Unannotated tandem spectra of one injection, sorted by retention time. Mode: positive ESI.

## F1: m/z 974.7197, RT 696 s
m/z:
226.952, 702.868, 362.931, 294.938, 430.910, 466.535, 971.681, 634.873, 838.834, 566.887
intensity:
999, 409, 297, 217, 179, 178, 133, 129, 129, 126

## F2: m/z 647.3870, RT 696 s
m/z:
226.950, 535.325, 158.961, 150.059, 211.060, 423.199, 536.334, 125.097, 299.069, 537.339
intensity:
999, 989, 960, 913, 740, 730, 663, 595, 595, 595

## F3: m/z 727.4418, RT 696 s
m/z:
685.433, 686.438, 226.948, 687.440, 662.483, 409.224, 227.962, 591.563, 605.883, 242.936
intensity:
999, 730, 318, 238, 151, 123, 100, 98, 97, 95

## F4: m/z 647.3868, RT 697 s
m/z:
535.320, 423.198, 536.319, 226.955, 193.046, 211.059, 424.199, 591.385, 205.118, 282.324
intensity:
999, 614, 445, 356, 309, 309, 292, 250, 229, 229

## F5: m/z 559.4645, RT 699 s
m/z:
226.949, 555.842, 158.966, 426.327, 529.807, 140.164, 306.305, 320.862, 493.215, 494.228
intensity:
999, 936, 612, 599, 587, 549, 549, 549, 549, 549

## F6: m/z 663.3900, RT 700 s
m/z:
439.204, 495.265, 440.209, 226.951, 158.963, 551.326, 430.907, 661.447, 496.270, 607.391
intensity:
999, 855, 709, 359, 350, 321, 298, 281, 252, 252

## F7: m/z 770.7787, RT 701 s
m/z:
226.951, 498.904, 634.877, 362.930, 158.966, 566.889, 430.919, 108.082, 703.503, 76.996
intensity:
999, 451, 326, 301, 260, 217, 210, 173, 97, 96

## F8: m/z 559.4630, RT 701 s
m/z:
218.926, 557.388, 422.875, 449.190, 555.868, 353.062, 423.141, 137.118, 494.436, 541.417
intensity:
999, 564, 487, 487, 487, 461, 453, 444, 410, 410

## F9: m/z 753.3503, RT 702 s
m/z:
685.435, 686.436, 709.379, 710.381, 226.950, 711.378, 712.377, 749.496, 687.442, 94.066
intensity:
999, 715, 393, 192, 172, 163, 139, 95, 80, 66

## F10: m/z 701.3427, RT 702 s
m/z:
226.952, 430.914, 362.927, 158.963, 698.479, 498.905, 699.487, 698.996, 591.385, 685.429
intensity:
999, 625, 343, 265, 245, 197, 158, 151, 125, 98

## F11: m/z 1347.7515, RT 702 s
m/z:
685.433, 686.438, 687.442, 566.892, 158.964, 362.932, 688.432, 726.457, 1019.963, 226.954
intensity:
999, 648, 151, 66, 61, 55, 46, 45, 43, 42

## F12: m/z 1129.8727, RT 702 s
m/z:
466.535, 467.537, 226.950, 294.941, 685.434, 468.537, 242.750, 469.542, 430.913, 498.895
intensity:
999, 575, 138, 108, 88, 82, 61, 57, 53, 40

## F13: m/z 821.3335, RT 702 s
m/z:
685.435, 686.439, 157.082, 161.106, 488.332, 226.953, 770.850, 687.441, 325.274, 362.930
intensity:
999, 643, 315, 153, 153, 148, 105, 102, 100, 91

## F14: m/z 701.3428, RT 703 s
m/z:
226.952, 430.916, 158.963, 591.385, 498.902, 362.929, 698.988, 698.483, 566.890, 686.448
intensity:
999, 882, 370, 306, 303, 297, 215, 204, 182, 132

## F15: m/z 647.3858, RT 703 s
m/z:
535.326, 226.953, 536.320, 589.451, 611.437, 520.586, 477.323, 423.195, 282.308, 336.984
intensity:
999, 654, 654, 611, 561, 546, 525, 496, 474, 410

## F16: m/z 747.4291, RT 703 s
m/z:
709.378, 251.092, 711.374, 252.095, 687.480, 744.534, 710.382, 575.351, 685.435, 269.101
intensity:
999, 513, 419, 352, 341, 271, 266, 246, 217, 206

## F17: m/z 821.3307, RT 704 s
m/z:
685.435, 686.438, 447.900, 157.082, 161.109, 283.113, 736.858, 564.927, 687.448, 410.872
intensity:
999, 512, 104, 101, 92, 91, 90, 84, 80, 76

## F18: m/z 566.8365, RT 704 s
m/z:
362.928, 226.953, 430.916, 158.967, 294.939, 469.347, 564.608, 90.974, 533.826, 371.162
intensity:
999, 699, 538, 501, 454, 102, 102, 100, 100, 97

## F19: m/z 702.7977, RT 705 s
m/z:
226.952, 430.916, 362.927, 158.966, 566.883, 498.904, 592.384, 551.319, 591.394, 699.484
intensity:
999, 941, 363, 332, 322, 313, 209, 185, 170, 162

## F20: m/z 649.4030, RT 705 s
m/z:
647.448, 535.327, 213.075, 195.069, 447.901, 158.965, 609.506, 383.318, 536.334, 430.912
intensity:
999, 227, 170, 148, 132, 121, 113, 111, 105, 101

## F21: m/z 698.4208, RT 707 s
m/z:
226.951, 430.915, 362.928, 158.964, 634.885, 498.896, 566.889, 685.431, 673.455, 696.653
intensity:
999, 590, 346, 328, 256, 232, 225, 129, 121, 121

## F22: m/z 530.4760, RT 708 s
m/z:
226.952, 158.965, 528.555, 430.911, 527.557, 528.263, 156.136, 496.818, 400.898, 294.935
intensity:
999, 207, 173, 153, 115, 101, 99, 93, 91, 87

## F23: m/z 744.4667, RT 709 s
m/z:
251.090, 269.103, 687.479, 233.081, 226.953, 684.512, 187.077, 515.331, 205.086, 575.354
intensity:
999, 685, 405, 336, 305, 293, 207, 190, 176, 173

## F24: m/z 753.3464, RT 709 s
m/z:
711.374, 710.383, 709.376, 685.434, 749.512, 686.441, 712.380, 750.510, 696.372, 226.951
intensity:
999, 882, 769, 416, 347, 279, 277, 252, 172, 144

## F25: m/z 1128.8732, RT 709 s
m/z:
466.534, 467.541, 226.951, 352.900, 430.916, 364.946, 566.882, 265.960, 447.891, 529.279
intensity:
999, 209, 204, 94, 94, 81, 78, 72, 72, 71

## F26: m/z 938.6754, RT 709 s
m/z:
226.950, 430.915, 362.923, 498.903, 634.875, 702.850, 243.939, 685.430, 770.841, 467.554
intensity:
999, 302, 267, 252, 235, 197, 153, 120, 115, 113

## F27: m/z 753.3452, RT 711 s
m/z:
711.384, 709.378, 710.384, 712.378, 686.440, 226.951, 685.431, 693.352, 751.511, 749.505
intensity:
999, 848, 717, 456, 399, 392, 334, 175, 153, 150

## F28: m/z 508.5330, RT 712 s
m/z:
371.160, 491.532, 506.563, 367.293, 257.294, 308.894, 506.108, 184.884, 505.311, 492.535
intensity:
999, 562, 525, 473, 459, 407, 392, 377, 362, 355

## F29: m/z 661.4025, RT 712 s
m/z:
549.342, 377.195, 496.278, 550.352, 225.076, 439.206, 602.447, 658.505, 437.220, 226.948
intensity:
999, 505, 430, 333, 277, 258, 254, 254, 243, 240

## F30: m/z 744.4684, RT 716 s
m/z:
226.952, 251.092, 742.520, 684.511, 308.153, 233.082, 632.412, 572.388, 635.376, 685.514
intensity:
999, 980, 796, 608, 575, 525, 511, 497, 465, 437

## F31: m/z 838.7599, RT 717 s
m/z:
226.951, 346.163, 566.882, 702.865, 430.912, 362.926, 158.964, 634.872, 300.161, 610.394
intensity:
999, 407, 394, 305, 292, 287, 183, 132, 94, 88

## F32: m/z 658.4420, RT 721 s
m/z:
225.076, 549.337, 207.065, 434.249, 601.443, 179.069, 377.198, 546.374, 547.377, 489.310
intensity:
999, 585, 467, 422, 341, 331, 318, 299, 295, 240

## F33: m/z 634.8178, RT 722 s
m/z:
226.952, 362.927, 430.917, 158.964, 294.937, 282.316, 498.902, 207.074, 394.263, 566.882
intensity:
999, 604, 533, 383, 177, 119, 107, 93, 88, 85

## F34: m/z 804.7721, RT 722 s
m/z:
226.951, 146.118, 362.926, 430.917, 566.889, 770.863, 498.897, 294.941, 499.904, 666.843
intensity:
999, 408, 408, 194, 175, 165, 156, 153, 137, 106

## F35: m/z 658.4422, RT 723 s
m/z:
225.077, 207.067, 489.316, 549.343, 656.486, 490.323, 546.377, 377.190, 226.948, 337.203
intensity:
999, 463, 348, 311, 277, 245, 196, 192, 168, 168

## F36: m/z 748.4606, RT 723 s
m/z:
709.380, 710.378, 711.375, 746.847, 226.949, 251.094, 685.438, 158.962, 146.116, 466.561
intensity:
999, 728, 666, 606, 395, 393, 275, 215, 178, 166

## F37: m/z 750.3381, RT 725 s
m/z:
709.379, 711.384, 710.381, 685.430, 747.494, 747.852, 748.538, 226.951, 494.558, 712.387
intensity:
999, 435, 320, 245, 229, 226, 212, 201, 188, 166

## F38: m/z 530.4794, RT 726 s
m/z:
226.952, 158.967, 528.555, 530.472, 362.921, 492.894, 517.839, 446.408, 464.373, 418.761
intensity:
999, 271, 262, 235, 162, 125, 119, 112, 109, 107

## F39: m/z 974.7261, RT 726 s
m/z:
466.534, 430.913, 467.539, 226.951, 362.925, 838.835, 702.854, 770.849, 498.899, 906.823
intensity:
999, 672, 517, 407, 384, 342, 214, 214, 210, 170

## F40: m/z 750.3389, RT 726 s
m/z:
709.382, 711.383, 226.954, 685.433, 710.383, 746.849, 158.961, 693.341, 712.380, 747.845
intensity:
999, 386, 289, 231, 226, 198, 158, 141, 138, 124

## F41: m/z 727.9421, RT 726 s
m/z:
685.435, 686.438, 687.442, 362.928, 226.955, 725.542, 688.446, 661.461, 725.589, 689.448
intensity:
999, 537, 112, 52, 50, 44, 35, 31, 31, 20

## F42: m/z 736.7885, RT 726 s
m/z:
226.952, 430.914, 362.927, 227.953, 566.885, 158.964, 575.431, 294.940, 499.896, 92.057
intensity:
999, 538, 400, 213, 213, 157, 149, 147, 140, 125

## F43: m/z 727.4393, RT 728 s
m/z:
685.436, 686.438, 687.441, 661.465, 703.438, 592.813, 686.900, 725.556, 226.951, 362.929
intensity:
999, 634, 139, 45, 43, 33, 30, 30, 26, 24

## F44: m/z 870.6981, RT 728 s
m/z:
226.953, 566.895, 158.964, 430.919, 362.923, 867.679, 634.869, 702.863, 498.909, 867.565
intensity:
999, 428, 269, 217, 206, 156, 135, 127, 115, 106

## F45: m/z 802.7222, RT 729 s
m/z:
226.950, 430.915, 362.926, 498.903, 158.968, 146.115, 294.942, 800.911, 500.926, 474.288
intensity:
999, 278, 242, 164, 155, 145, 130, 109, 106, 96

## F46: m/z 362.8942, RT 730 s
m/z:
226.952, 158.965, 361.202, 360.323, 226.987, 342.999, 361.272, 303.149, 319.943, 361.378
intensity:
999, 981, 146, 111, 97, 95, 90, 88, 88, 82

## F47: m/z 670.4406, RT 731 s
m/z:
226.952, 558.372, 430.912, 158.963, 446.249, 294.936, 311.294, 498.897, 566.885, 362.931
intensity:
999, 654, 485, 380, 322, 280, 276, 221, 221, 205

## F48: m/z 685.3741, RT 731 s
m/z:
683.432, 226.952, 430.914, 414.715, 214.151, 243.938, 352.850, 227.951, 507.957, 136.112
intensity:
999, 978, 916, 659, 618, 587, 587, 546, 525, 515

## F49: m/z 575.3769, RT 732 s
m/z:
531.532, 463.302, 573.404, 464.302, 226.947, 572.573, 572.532, 530.529, 532.536, 362.931
intensity:
999, 877, 420, 380, 361, 317, 258, 254, 236, 192

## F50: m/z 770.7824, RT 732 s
m/z:
226.952, 498.902, 362.929, 430.917, 566.889, 634.888, 158.963, 702.865, 227.960, 500.919
intensity:
999, 493, 396, 376, 335, 248, 222, 170, 134, 116

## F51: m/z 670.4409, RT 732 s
m/z:
226.950, 558.375, 158.966, 430.917, 559.374, 362.923, 446.253, 447.254, 637.407, 152.963
intensity:
999, 841, 803, 350, 316, 218, 190, 168, 163, 158

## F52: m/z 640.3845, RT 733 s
m/z:
575.428, 576.430, 226.954, 463.301, 158.965, 530.521, 638.677, 227.957, 325.790, 469.926
intensity:
999, 478, 370, 285, 131, 120, 116, 109, 102, 97

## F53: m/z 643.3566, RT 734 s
m/z:
575.428, 576.432, 577.426, 226.959, 463.302, 640.952, 640.455, 136.114, 575.516, 134.086
intensity:
999, 354, 199, 175, 158, 147, 141, 98, 93, 91

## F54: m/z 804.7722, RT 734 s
m/z:
226.952, 362.926, 158.964, 146.117, 498.903, 670.506, 430.912, 634.882, 566.891, 575.426
intensity:
999, 246, 237, 203, 126, 118, 115, 104, 96, 94

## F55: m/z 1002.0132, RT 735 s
m/z:
494.565, 495.568, 226.953, 430.909, 467.540, 362.929, 158.966, 294.939, 522.597, 227.960
intensity:
999, 503, 240, 172, 124, 109, 95, 92, 92, 88

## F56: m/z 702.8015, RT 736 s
m/z:
226.952, 430.917, 158.964, 362.925, 566.883, 431.919, 498.905, 698.987, 699.485, 428.253
intensity:
999, 667, 361, 273, 196, 185, 165, 95, 90, 74

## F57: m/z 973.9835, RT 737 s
m/z:
466.534, 226.952, 467.536, 362.929, 702.864, 430.914, 294.938, 838.840, 468.547, 494.563
intensity:
999, 880, 430, 368, 247, 174, 163, 123, 110, 107

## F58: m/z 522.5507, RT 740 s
m/z:
520.580, 270.314, 254.295, 337.115, 360.917, 519.529, 180.085, 349.847, 271.317, 328.860
intensity:
999, 892, 178, 162, 159, 159, 156, 153, 147, 147

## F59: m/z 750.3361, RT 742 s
m/z:
709.380, 710.386, 711.384, 712.387, 693.349, 746.854, 494.564, 713.389, 747.852, 694.364
intensity:
999, 470, 433, 147, 129, 119, 107, 79, 78, 73

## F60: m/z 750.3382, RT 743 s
m/z:
709.378, 711.378, 710.383, 712.381, 693.352, 746.842, 713.386, 226.952, 655.320, 695.342
intensity:
999, 553, 553, 288, 84, 60, 54, 45, 44, 40

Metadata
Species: Cyanobacteria
Acquired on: maXis
Preparation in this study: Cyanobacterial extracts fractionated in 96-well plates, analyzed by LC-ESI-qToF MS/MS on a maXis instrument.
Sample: method: LC-ESI-qToF MS/MS, maXis
Study: Cyanobacteria
